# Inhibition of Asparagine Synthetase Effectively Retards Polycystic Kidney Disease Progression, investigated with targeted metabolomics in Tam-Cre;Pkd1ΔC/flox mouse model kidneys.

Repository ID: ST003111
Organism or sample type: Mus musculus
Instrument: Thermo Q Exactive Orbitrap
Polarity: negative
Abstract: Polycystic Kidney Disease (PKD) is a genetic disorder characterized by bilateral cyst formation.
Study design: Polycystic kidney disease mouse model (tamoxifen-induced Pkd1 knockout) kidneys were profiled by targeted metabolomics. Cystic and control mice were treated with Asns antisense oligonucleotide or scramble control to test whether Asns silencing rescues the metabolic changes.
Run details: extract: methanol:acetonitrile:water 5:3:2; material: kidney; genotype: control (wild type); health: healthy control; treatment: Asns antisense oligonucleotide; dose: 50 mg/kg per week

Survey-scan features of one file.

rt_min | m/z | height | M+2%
3.69 | 114.934 | 6.7e6 | -
3.69 | 118.933 | 1.1e6 | -
3.70 | 118.933 | 1.1e6 | -
3.72 | 116.929 | 1.4e8 | 1
3.72 | 114.934 | 7.2e6 | -
3.72 | 221.121 | 1.4e6 | -
3.72 | 88.004 | 1.0e6 | -
3.74 | 114.934 | 5.9e6 | -
3.74 | 375.294 | 1.4e7 | 3
3.74 | 519.391 | 2.3e6 | 7
3.75 | 88.004 | 1.6e6 | -
3.75 | 89.024 | 1.0e6 | -
3.75 | 810.529 | 2.9e6 | 14
3.75 | 145.963 | 2.3e6 | -
3.75 | 365.218 | 2.0e6 | -
3.75 | 305.197 | 1.3e6 | -
3.75 | 239.078 | 1.0e6 | -
3.76 | 802.560 | 3.5e6 | 14
3.76 | 844.607 | 1.9e6 | 17
3.76 | 830.592 | 1.5e6 | 14
3.76 | 826.560 | 1.0e6 | -
3.76 | 816.576 | 5.6e6 | 15
3.76 | 840.576 | 1.5e6 | -
3.76 | 864.576 | 1.4e6 | 18
3.76 | 842.592 | 1.2e6 | -
3.76 | 868.607 | 1.0e6 | 23
3.77 | 351.203 | 1.5e6 | -
3.79 | 141.017 | 2.0e6 | -
3.80 | 200.893 | 1.0e6 | -
3.81 | 276.875 | 1.9e6 | -
3.81 | 198.897 | 1.7e6 | -
3.81 | 136.892 | 1.3e6 | -
3.82 | 194.906 | 2.1e6 | -
3.82 | 196.902 | 1.3e6 | -
3.83 | 116.929 | 5.0e6 | -
3.83 | 134.895 | 3.6e6 | -
3.84 | 202.079 | 1.4e6 | -
3.84 | 578.346 | 1.0e6 | 7
3.87 | 116.929 | 6.2e6 | -
3.87 | 116.929 | 6.6e6 | -
3.89 | 116.929 | 6.6e6 | -
3.89 | 194.906 | 4.8e6 | -
3.92 | 116.929 | 6.4e6 | -
3.95 | 294.831 | 3.2e6 | -
3.95 | 216.854 | 2.7e6 | -
4.00 | 145.963 | 2.0e6 | -
4.01 | 116.929 | 5.9e6 | -
4.03 | 116.929 | 4.9e6 | -
4.12 | 116.929 | 3.6e6 | -
4.12 | 141.017 | 1.0e6 | -
4.13 | 116.929 | 3.5e6 | -
4.15 | 141.017 | 1.6e6 | 1
4.19 | 141.017 | 1.0e6 | -
4.24 | 116.929 | 2.8e6 | -
4.25 | 83.025 | 1.1e6 | -
4.26 | 116.929 | 2.8e6 | -
4.27 | 83.025 | 1.1e6 | -
4.32 | 116.929 | 2.7e6 | -
4.34 | 83.025 | 1.2e6 | -
4.35 | 116.929 | 2.5e6 | -
4.40 | 116.929 | 2.4e6 | -
4.42 | 83.025 | 1.1e6 | -
4.44 | 116.929 | 2.4e6 | -
4.46 | 116.929 | 2.4e6 | -
4.46 | 83.025 | 1.3e6 | -
4.47 | 83.025 | 1.1e6 | -
4.48 | 116.929 | 2.2e6 | -
4.49 | 116.929 | 2.3e6 | -
4.56 | 116.929 | 2.2e6 | -
4.57 | 145.963 | 1.8e6 | -
4.57 | 83.025 | 1.0e6 | -
4.58 | 83.025 | 1.1e6 | -
4.63 | 116.929 | 2.2e6 | -
4.64 | 116.929 | 2.0e6 | -
4.67 | 145.963 | 1.9e6 | -
4.67 | 116.929 | 2.1e6 | -
4.67 | 83.025 | 1.0e6 | -
4.69 | 194.906 | 1.5e6 | -
4.74 | 116.929 | 2.1e6 | -
4.75 | 116.929 | 1.9e6 | -
4.78 | 194.906 | 1.4e6 | -
4.78 | 116.929 | 2.0e6 | -
4.78 | 116.929 | 2.0e6 | -
4.79 | 83.025 | 1.0e6 | -
4.81 | 116.929 | 1.9e6 | -
4.82 | 194.906 | 1.3e6 | -
4.82 | 116.929 | 1.9e6 | -
4.90 | 116.929 | 1.8e6 | -
4.91 | 116.929 | 1.9e6 | -
4.95 | 116.929 | 1.9e6 | -
